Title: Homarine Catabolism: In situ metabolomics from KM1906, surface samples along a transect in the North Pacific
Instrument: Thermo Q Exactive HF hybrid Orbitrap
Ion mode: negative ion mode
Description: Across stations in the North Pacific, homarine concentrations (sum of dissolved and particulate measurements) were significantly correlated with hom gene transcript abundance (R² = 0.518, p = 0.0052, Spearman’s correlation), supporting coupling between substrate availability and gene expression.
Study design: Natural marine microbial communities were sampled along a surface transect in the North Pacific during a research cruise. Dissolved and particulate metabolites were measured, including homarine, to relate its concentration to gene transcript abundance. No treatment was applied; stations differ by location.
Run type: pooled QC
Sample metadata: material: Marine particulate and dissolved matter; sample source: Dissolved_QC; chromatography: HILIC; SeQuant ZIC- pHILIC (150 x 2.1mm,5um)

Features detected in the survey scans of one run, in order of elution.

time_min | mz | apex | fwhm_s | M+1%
13.89 | 138.019 | 7.5e4 | 38 | -
13.89 | 124.013 | 5.4e4 | 9 | -
13.90 | 83.024 | 2.6e5 | 7 | -
13.90 | 202.990 | 1.3e5 | 6 | -
13.90 | 272.884 | 6.9e4 | 19 | -
13.90 | 118.998 | 6.9e4 | 9 | -
13.94 | 174.962 | 4.9e4 | 4 | -
13.94 | 150.937 | 3.8e4 | 8 | -
13.95 | 202.990 | 1.9e5 | 10 | -
13.95 | 328.933 | 1.7e5 | 15 | -
13.95 | 199.170 | 1.0e5 | 21 | -
13.97 | 117.018 | 9.2e4 | 13 | -
13.97 | 227.058 | 7.8e4 | 34 | -
13.97 | 195.906 | 6.5e4 | 25 | -
13.98 | 156.996 | 1.1e5 | 14 | -
13.98 | 129.055 | 5.3e4 | 9 | -
14.00 | 155.988 | 2.6e5 | 11 | -
14.00 | 149.008 | 2.3e5 | 29 | -
14.00 | 424.962 | 8.8e4 | 11 | -
14.00 | 376.948 | 6.7e4 | 11 | -
14.01 | 452.930 | 2.2e5 | 13 | -
14.01 | 171.983 | 7.6e4 | 12 | -
14.01 | 85.028 | 7.4e4 | 30 | -
14.01 | 79.956 | 6.9e4 | 15 | -
14.03 | 285.964 | 6.6e4 | 6 | -
14.03 | 233.924 | 6.5e4 | 4 | -
14.04 | 337.907 | 7.2e4 | 14 | -
14.06 | 220.976 | 2.3e5 | 17 | -
14.06 | 237.124 | 5.8e4 | 5 | -
14.07 | 212.131 | 1.2e5 | 4 | -
14.07 | 420.855 | 5.8e4 | 9 | -
14.07 | 244.906 | 5.7e4 | 9 | -
14.07 | 78.966 | 4.6e4 | 9 | -
14.09 | 109.040 | 2.2e5 | 4 | -
14.09 | 83.024 | 1.6e5 | 7 | -
14.09 | 121.043 | 4.4e4 | 6 | -
14.11 | 212.236 | 2.0e5 | 14 | -
14.11 | 98.024 | 7.5e4 | 15 | -
14.11 | 61.970 | 5.9e4 | 7 | -
14.11 | 87.008 | 5.2e4 | 5 | -
14.12 | 74.993 | 6.1e4 | 19 | -
14.14 | 61.115 | 2.1e5 | 7 | -
14.15 | 398.873 | 6.8e4 | 12 | -
14.15 | 88.003 | 5.5e4 | 10 | -
14.15 | 234.921 | 5.4e4 | 10 | -
14.17 | 137.940 | 5.3e4 | 7 | -
14.18 | 122.967 | 2.1e5 | 23 | -
14.18 | 198.954 | 9.8e4 | 31 | -
14.18 | 233.924 | 7.7e4 | 8 | -
14.18 | 220.936 | 3.9e4 | 4 | -
14.20 | 150.962 | 9.1e4 | 8 | -
14.20 | 74.024 | 7.0e4 | 21 | -
14.20 | 61.036 | 6.4e4 | 6 | -
14.21 | 237.124 | 8.8e4 | 10 | -
14.23 | 77.968 | 7.1e4 | 21 | -
14.23 | 292.892 | 6.8e4 | 8 | -
14.23 | 117.928 | 6.0e4 | 25 | -
14.24 | 287.954 | 9.9e4 | 10 | -
14.24 | 110.969 | 7.7e4 | 9 | -
14.24 | 89.023 | 5.0e4 | 7 | -
14.26 | 204.497 | 1.0e5 | 18 | -
14.26 | 216.934 | 7.0e4 | 7 | -
14.26 | 215.083 | 5.8e4 | 15 | -
14.29 | 210.972 | 2.0e5 | 12 | -
14.29 | 340.931 | 1.2e5 | 6 | -
14.29 | 366.927 | 9.7e4 | 10 | -
14.29 | 258.894 | 7.4e4 | 7 | -
14.31 | 222.008 | 1.2e5 | 11 | -
14.31 | 270.939 | 8.9e4 | 7 | -
14.31 | 314.889 | 8.9e4 | 7 | -
14.31 | 264.899 | 8.6e4 | 7 | -
14.31 | 192.910 | 7.3e4 | 9 | -
14.31 | 199.170 | 6.4e4 | 12 | -
14.32 | 158.934 | 2.6e5 | 9 | -
14.32 | 260.874 | 2.3e5 | 8 | -
14.32 | 224.906 | 1.5e5 | 10 | -
14.32 | 236.912 | 1.3e5 | 9 | -
14.32 | 208.937 | 8.5e4 | 6 | -
14.32 | 95.951 | 8.4e4 | 4 | -
14.32 | 95.975 | 5.5e4 | 17 | -
14.34 | 120.937 | 7.6e4 | 7 | -
14.34 | 180.981 | 6.4e4 | 6 | -
14.35 | 348.903 | 1.8e5 | 5 | -
14.35 | 272.922 | 7.7e4 | 7 | -
14.35 | 157.011 | 7.1e4 | 5 | -
14.37 | 358.841 | 1.4e5 | 11 | -
14.38 | 218.945 | 1.1e5 | 8 | -
14.40 | 140.966 | 1.6e5 | 9 | -
14.40 | 96.909 | 1.6e5 | 19 | -
14.40 | 576.758 | 1.2e5 | 6 | -
14.40 | 296.922 | 8.3e4 | 8 | -
14.40 | 249.970 | 8.2e4 | 29 | -
14.41 | 196.885 | 1.3e5 | 20 | -
14.41 | 232.883 | 6.1e4 | 19 | -
14.43 | 97.009 | 1.5e5 | 21 | -
14.45 | 212.131 | 1.4e5 | 18 | -
14.46 | 292.895 | 2.3e5 | 11 | -
14.46 | 330.842 | 1.8e5 | 18 | -
14.46 | 96.712 | 7.2e4 | 9 | -
14.46 | 124.018 | 5.2e4 | 5 | -
14.48 | 227.038 | 1.4e5 | 28 | -
14.48 | 65.013 | 1.1e5 | 6 | -
14.48 | 97.207 | 9.7e4 | 8 | -
14.49 | 218.905 | 2.7e5 | 22 | -
14.49 | 61.036 | 1.1e5 | 14 | -
14.51 | 236.884 | 2.2e5 | 11 | -
14.51 | 83.024 | 2.0e5 | 6 | -
14.51 | 470.898 | 7.9e4 | 12 | -
14.51 | 124.085 | 7.4e4 | 17 | -
14.51 | 227.058 | 6.7e4 | 6 | -
14.56 | 412.844 | 2.0e5 | 12 | -
14.56 | 175.937 | 1.3e5 | 19 | -
14.56 | 256.237 | 1.1e5 | 28 | -
14.56 | 492.880 | 1.0e5 | 19 | -
14.56 | 218.914 | 7.2e4 | 8 | -
14.57 | 97.010 | 1.0e5 | 15 | -
14.60 | 356.889 | 9.9e4 | 6 | -
14.60 | 74.024 | 9.5e4 | 14 | -
14.62 | 216.981 | 2.3e5 | 17 | -
14.62 | 176.933 | 1.5e5 | 20 | -
14.62 | 576.757 | 1.2e5 | 6 | -
14.64 | 138.019 | 1.1e5 | 17 | -
14.64 | 218.944 | 1.1e5 | 7 | -
14.65 | 374.899 | 1.7e5 | 5 | -
14.65 | 358.841 | 1.7e5 | 8 | -
14.65 | 120.937 | 7.9e4 | 7 | -
14.67 | 212.235 | 2.4e5 | 6 | -
14.67 | 272.922 | 1.2e5 | 5 | -
14.67 | 152.917 | 1.1e5 | 31 | -
14.67 | 149.008 | 1.0e5 | 24 | -
14.68 | 101.023 | 1.6e5 | 80 | -
14.68 | 212.017 | 1.4e5 | 65 | -
14.68 | 380.823 | 7.2e4 | 6 | -
14.68 | 274.897 | 7.0e4 | 6 | -
14.68 | 283.630 | 6.9e4 | 26 | -
14.68 | 180.942 | 6.8e4 | 5 | -
14.70 | 224.906 | 2.1e5 | 9 | -
14.70 | 95.975 | 9.3e4 | 22 | -
14.70 | 192.910 | 6.4e4 | 12 | -
14.71 | 236.912 | 1.6e5 | 7 | -
14.71 | 314.889 | 1.1e5 | 10 | -
14.71 | 258.894 | 8.9e4 | 7 | -
14.73 | 96.968 | 1.3e5 | 5 | -
14.73 | 103.998 | 1.1e5 | 51 | -
14.73 | 91.980 | 4.3e4 | 11 | -
14.74 | 68.013 | 1.3e5 | 7 | -
14.74 | 199.170 | 8.1e4 | 48 | -
14.74 | 264.899 | 7.1e4 | 12 | -
14.76 | 310.902 | 1.6e5 | 27 | -
14.76 | 262.908 | 1.2e5 | 34 | -
14.77 | 91.029 | 2.5e5 | 16 | -
14.77 | 145.051 | 1.5e5 | 14 | -
14.77 | 133.051 | 1.5e5 | 8 | -
14.77 | 148.051 | 1.4e5 | 7 | -
14.77 | 163.062 | 1.3e5 | 9 | -
14.77 | 122.035 | 1.2e5 | 9 | -
14.77 | 130.040 | 1.2e5 | 11 | -
14.77 | 105.045 | 1.2e5 | 14 | -
14.77 | 131.035 | 1.1e5 | 10 | -
14.77 | 136.051 | 1.1e5 | 13 | -
14.77 | 294.904 | 1.1e5 | 29 | -
14.77 | 134.035 | 1.1e5 | 11 | -
14.77 | 120.056 | 1.1e5 | 15 | -
14.77 | 406.903 | 9.0e4 | 12 | -
14.77 | 171.138 | 8.8e4 | 16 | -
14.77 | 157.051 | 8.4e4 | 10 | -
14.77 | 159.067 | 7.6e4 | 9 | -
14.77 | 93.008 | 7.3e4 | 10 | -
14.79 | 171.067 | 1.0e5 | 10 | -
14.79 | 121.051 | 9.6e4 | 10 | -
14.79 | 118.040 | 9.3e4 | 16 | -
14.79 | 328.926 | 7.4e4 | 7 | -
14.79 | 61.027 | 7.1e4 | 21 | -
14.81 | 194.940 | 2.5e5 | 63 | -
14.81 | 156.954 | 1.1e5 | 53 | -
14.81 | 436.858 | 4.9e4 | 12 | -
14.82 | 235.953 | 2.7e5 | 24 | -
14.82 | 174.954 | 2.1e5 | 24 | -
14.82 | 144.975 | 1.2e5 | 56 | -
14.82 | 233.924 | 8.8e4 | 24 | -
14.82 | 74.993 | 7.8e4 | 29 | -
14.82 | 215.082 | 5.5e4 | 13 | -
14.82 | 150.937 | 5.0e4 | 8 | -
14.84 | 155.946 | 1.0e5 | 18 | -
14.84 | 90.009 | 7.8e4 | 12 | -
14.84 | 234.921 | 6.1e4 | 16 | -
14.84 | 414.876 | 4.9e4 | 10 | -
14.85 | 328.879 | 7.3e4 | 18 | -
14.85 | 63.961 | 6.0e4 | 24 | -
14.87 | 65.013 | 1.4e5 | 5 | -
14.87 | 68.013 | 1.0e5 | 12 | -
14.87 | 96.008 | 6.7e4 | 10 | -
14.89 | 86.024 | 5.8e4 | 17 | -
14.90 | 235.122 | 6.3e4 | 11 | -
14.93 | 249.970 | 8.2e4 | 11 | -
14.93 | 112.985 | 5.3e4 | 17 | -
14.95 | 234.932 | 1.4e5 | 39 | -
14.95 | 292.892 | 7.8e4 | 21 | -
14.95 | 334.897 | 4.7e4 | 7 | -
14.96 | 313.931 | 1.1e5 | 20 | -
